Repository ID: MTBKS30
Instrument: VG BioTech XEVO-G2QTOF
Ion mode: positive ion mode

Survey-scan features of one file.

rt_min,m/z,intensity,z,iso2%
13.53,154.989,2.2e2,-,-
13.53,140.999,1.5e2,-,-
13.54,193.928,2.6e2,-,-
13.54,111.969,1.5e2,-,-
13.55,241.885,2.5e2,-,-
13.56,154.966,2.8e2,-,-
13.56,146.937,2.2e2,-,-
13.56,131.971,1.6e2,-,-
13.56,111.019,1.5e2,-,-
13.57,106.991,2.2e2,-,-
13.57,130.007,2.1e2,-,-
13.57,136.956,1.3e2,-,-
13.57,186.980,2.1e2,-,-
13.57,187.964,1.3e2,-,-
13.59,111.969,1.4e2,-,-
13.59,147.934,1.2e2,-,-
13.60,159.956,1.8e2,-,-
13.61,187.961,1.8e2,-,-
13.61,161.970,1.7e2,-,-
13.62,164.947,2.2e2,-,-
13.62,156.967,2.0e2,-,-
13.64,258.885,2.2e2,-,-
13.65,97.972,1.6e2,-,-
13.66,106.989,1.4e2,-,-
13.66,275.889,1.3e2,-,-
13.66,146.936,3.7e2,-,-
13.66,241.884,1.6e2,-,-
13.67,117.932,3.2e2,-,-
13.67,142.965,2.6e2,-,-
13.67,158.005,2.3e2,-,-
13.67,111.020,1.4e2,-,-
13.67,97.968,4.1e2,-,-
13.67,164.950,1.8e2,-,-
13.68,154.969,2.1e2,-,-
13.68,184.989,2.5e2,-,-
13.68,258.879,2.3e2,-,-
13.69,182.959,2.2e2,-,-
13.69,145.926,2.1e2,-,-
13.70,131.928,1.3e2,-,-
13.71,159.964,3.5e2,-,-
13.71,187.956,1.6e2,-,-
13.71,128.974,1.3e2,-,-
13.71,263.869,1.7e2,-,-
13.72,143.959,5.6e2,-,-
13.72,145.953,2.4e2,-,-
13.72,100.930,1.6e2,-,-
13.72,163.940,5.5e2,-,-
13.72,193.931,1.3e2,-,-
13.74,158.002,2.9e2,-,-
13.74,169.978,1.7e2,-,-
13.75,142.960,4.8e2,-,-
13.76,241.885,1.5e2,-,-
13.76,126.971,1.3e2,-,-
13.76,182.963,1.9e2,-,-
13.76,258.880,1.7e2,-,-
13.76,241.881,1.4e2,-,-
13.77,136.952,3.2e2,-,-
13.80,96.961,2.2e2,-,-
13.80,187.965,1.5e2,-,-
13.80,139.962,5.9e2,-,-
13.80,130.008,2.4e2,-,-
13.80,106.991,1.9e2,-,-
13.81,159.968,7.4e2,-,-
13.81,145.955,2.4e2,-,-
13.81,186.980,1.6e2,-,-
13.82,161.969,2.4e2,-,-
13.82,235.870,1.4e2,-,-
13.82,183.987,1.3e2,-,-
13.82,258.893,1.3e2,-,-
13.84,111.968,1.5e2,-,-
13.84,131.932,1.3e2,-,-
13.84,161.964,1.3e2,-,-
13.84,155.975,1.3e2,-,-
13.84,193.925,1.2e2,-,-
13.86,164.944,1.2e2,-,-
13.88,107.950,3.0e2,-,-
13.88,187.966,1.5e2,-,-
13.88,117.929,1.4e2,-,-
13.88,131.928,1.4e2,-,-
13.88,89.937,1.3e2,-,-
13.88,184.984,3.6e2,-,-
13.88,154.967,2.8e2,-,-
13.88,145.927,2.6e2,-,-
13.89,143.959,5.5e2,-,-
13.89,142.961,3.9e2,-,-
13.89,116.949,2.0e2,-,-
13.89,190.962,1.7e2,-,-
13.90,158.005,3.5e2,-,-
13.90,154.988,2.0e2,-,-
13.90,131.928,1.6e2,-,-
13.90,100.931,2.2e2,-,-
13.90,156.966,1.7e2,-,-
13.91,164.948,2.3e2,-,-
13.91,187.958,1.9e2,-,-
13.94,117.936,3.7e2,-,-
13.94,136.954,3.6e2,1,-
13.95,146.936,4.3e2,-,-
13.95,184.987,2.4e2,-,-
13.95,106.990,1.9e2,-,-
13.96,164.944,3.4e2,-,-
13.96,137.966,1.2e2,-,-
13.97,235.871,1.6e2,-,-
13.98,158.006,2.4e2,-,-
13.98,186.982,1.4e2,-,-
13.99,153.128,1.3e2,-,-
14.00,164.948,2.5e2,-,-
14.00,161.970,2.2e2,-,-
14.00,154.964,1.3e2,-,-
14.00,172.975,1.2e2,-,-
14.00,159.969,6.5e2,-,-
14.01,186.959,5.1e2,-,-
14.01,97.968,4.7e2,-,-
14.01,136.951,3.3e2,-,-
14.01,145.954,1.6e2,-,-
14.02,258.884,1.8e2,-,-
14.02,143.961,3.5e2,-,-
14.02,145.929,3.4e2,-,-
14.02,156.968,2.3e2,-,-
14.03,241.888,1.8e2,-,-
14.03,191.936,1.3e2,-,-
14.03,223.063,1.2e2,-,-
14.03,182.987,5.3e2,-,-
14.04,154.965,2.0e2,-,-
14.04,116.946,1.5e2,-,-
14.05,145.950,1.3e2,-,-
14.06,164.948,2.5e2,-,-
14.06,157.998,1.7e2,-,-
14.06,235.874,1.7e2,-,-
14.06,100.931,1.2e2,-,-
14.09,107.950,3.2e2,-,-
14.09,139.962,4.1e2,-,-
14.10,158.002,2.8e2,-,-
14.11,182.959,1.4e2,-,-
14.12,107.950,3.8e2,1,-
14.12,136.953,2.9e2,-,-
14.12,106.991,1.8e2,-,-
14.12,184.989,1.5e2,-,-
14.12,156.964,1.6e2,-,-
14.12,133.948,1.4e2,-,-
14.13,184.981,2.4e2,-,-
14.13,258.883,1.7e2,-,-
14.13,131.928,1.5e2,-,-
14.14,161.966,1.5e2,-,-
14.14,89.938,1.4e2,-,-
14.14,130.007,2.2e2,-,-
14.14,241.881,1.9e2,-,-
14.14,187.961,1.8e2,-,-
14.15,154.989,1.6e2,-,-
14.15,158.008,1.3e2,-,-
14.17,143.958,4.3e2,-,-
14.17,140.995,1.3e2,-,-
14.18,184.984,3.1e2,-,-
14.18,130.011,1.4e2,-,-
14.18,182.964,1.4e2,-,-
14.18,114.968,1.3e2,-,-
14.19,133.948,1.4e2,-,-
14.19,154.966,1.2e2,-,-
14.21,128.951,7.2e2,-,-
14.21,158.000,3.2e2,-,-
14.21,171.992,2.0e2,-,-
14.21,164.947,1.6e2,-,-
14.21,161.970,2.0e2,-,-
14.22,156.966,2.0e2,-,-
14.25,182.985,6.2e2,-,-
14.25,142.962,3.6e2,-,-
14.25,263.861,1.3e2,-,-
14.25,145.951,1.3e2,-,-
14.26,159.966,4.7e2,-,-
14.26,142.958,3.4e2,-,-
14.26,187.961,2.7e2,-,-
14.26,136.950,2.0e2,-,-
14.26,143.954,3.0e2,-,-
14.27,117.932,2.7e2,-,-
14.28,186.982,1.9e2,-,-
14.28,159.973,4.1e2,-,-
14.28,113.959,1.7e2,-,-
14.29,154.966,1.6e2,-,-
14.29,117.934,5.7e2,-,-
14.30,158.003,3.4e2,-,-
14.30,258.886,1.7e2,-,-
14.30,89.938,1.6e2,-,-
14.31,241.884,1.4e2,-,-
14.33,143.959,3.5e2,-,-
14.34,188.961,1.3e2,-,-
14.34,147.931,1.3e2,-,-
14.34,187.965,1.3e2,-,-
14.35,156.965,2.7e2,-,-
14.35,263.862,1.5e2,-,-
14.35,89.937,1.3e2,-,-
14.35,158.001,2.9e2,-,-
14.35,184.985,2.5e2,-,-
14.36,145.929,3.8e2,-,-
14.36,96.961,3.0e2,-,-
14.39,139.961,3.5e2,-,-
14.40,159.967,5.2e2,-,-
14.41,156.968,2.0e2,-,-
14.41,145.955,1.7e2,-,-
14.42,276.900,1.3e2,-,-
14.42,102.012,1.4e2,-,-
14.42,131.969,1.3e2,-,-
14.43,146.937,2.5e2,-,-
14.44,106.991,1.5e2,-,-
14.44,182.963,1.7e2,-,-
14.44,161.969,1.6e2,-,-
14.45,113.962,6.0e2,-,-
14.46,107.950,3.9e2,-,-
14.47,139.963,3.5e2,-,-
14.49,159.968,4.5e2,-,-
14.50,163.937,5.0e2,-,-
14.50,96.962,2.6e2,-,-
14.51,154.967,1.7e2,-,-
14.51,164.946,1.4e2,-,-
14.52,146.937,2.9e2,-,-
14.55,208.947,1.3e2,-,-
14.55,156.964,1.9e2,-,-
14.57,143.958,4.6e2,-,-
14.58,161.966,1.5e2,-,-
14.58,275.889,1.2e2,-,-
14.59,97.968,2.8e2,-,-
14.59,184.984,3.5e2,-,-
14.60,107.951,2.6e2,-,-
14.60,96.962,1.9e2,-,-
14.60,171.995,1.6e2,-,-
14.61,139.963,3.5e2,-,-
14.61,182.962,1.8e2,-,-
14.62,186.979,1.6e2,-,-
14.62,145.956,1.5e2,-,-
14.63,154.968,2.3e2,-,-
14.64,106.989,1.3e2,-,-
14.65,139.967,2.6e2,-,-
14.65,157.997,1.3e2,-,-
14.65,171.992,1.3e2,-,-
14.65,126.957,1.2e2,-,-
14.66,142.960,3.9e2,-,-
14.66,106.992,2.1e2,-,-
14.66,147.930,1.6e2,-,-
14.66,262.853,1.6e2,-,-
14.66,169.977,1.4e2,-,-
14.67,149.931,1.2e2,-,-
14.67,276.893,1.2e2,-,-
14.67,136.950,2.6e2,-,-
14.67,171.995,2.3e2,-,-
14.70,146.937,2.0e2,-,-
14.70,130.007,2.1e2,-,-
14.70,258.887,1.5e2,-,-
14.71,159.963,2.9e2,-,-
14.72,136.953,2.1e2,-,-
14.73,163.943,3.5e2,-,-
14.73,187.970,1.2e2,-,-
14.74,158.001,2.4e2,-,-
14.74,184.984,1.9e2,-,-
14.74,161.968,1.4e2,-,-
14.74,102.012,1.4e2,-,-
14.74,142.955,1.6e2,-,-
14.76,171.993,1.2e2,-,-
14.76,156.966,2.3e2,-,-
14.76,114.970,1.4e2,-,-
14.77,147.929,1.3e2,-,-
14.77,186.981,1.8e2,-,-
14.77,161.969,1.6e2,-,-
14.78,89.939,1.9e2,-,-
14.78,142.957,1.8e2,-,-
14.78,102.012,1.4e2,-,-
14.79,142.964,2.3e2,-,-
14.79,149.930,1.3e2,-,-
14.80,117.927,1.2e2,-,-
14.80,145.952,1.6e2,-,-
14.81,130.007,1.9e2,-,-
14.82,143.959,3.3e2,-,-
14.82,147.932,1.4e2,-,-
14.85,126.956,1.3e2,-,-
14.86,146.936,1.9e2,-,-
14.88,118.939,4.0e2,-,-
14.88,182.963,1.8e2,-,-
14.88,171.994,1.3e2,-,-
14.88,208.942,1.3e2,-,-
14.89,97.967,3.3e2,-,-
14.89,169.978,1.5e2,-,-
14.89,128.970,1.3e2,-,-
14.90,142.966,1.8e2,-,-
14.90,106.993,1.3e2,-,-
14.91,161.972,1.4e2,-,-
14.92,223.061,1.3e2,-,-
14.93,117.933,3.9e2,-,-
14.93,154.967,1.6e2,-,-
14.94,145.956,1.2e2,-,-
14.95,171.995,1.2e2,-,-
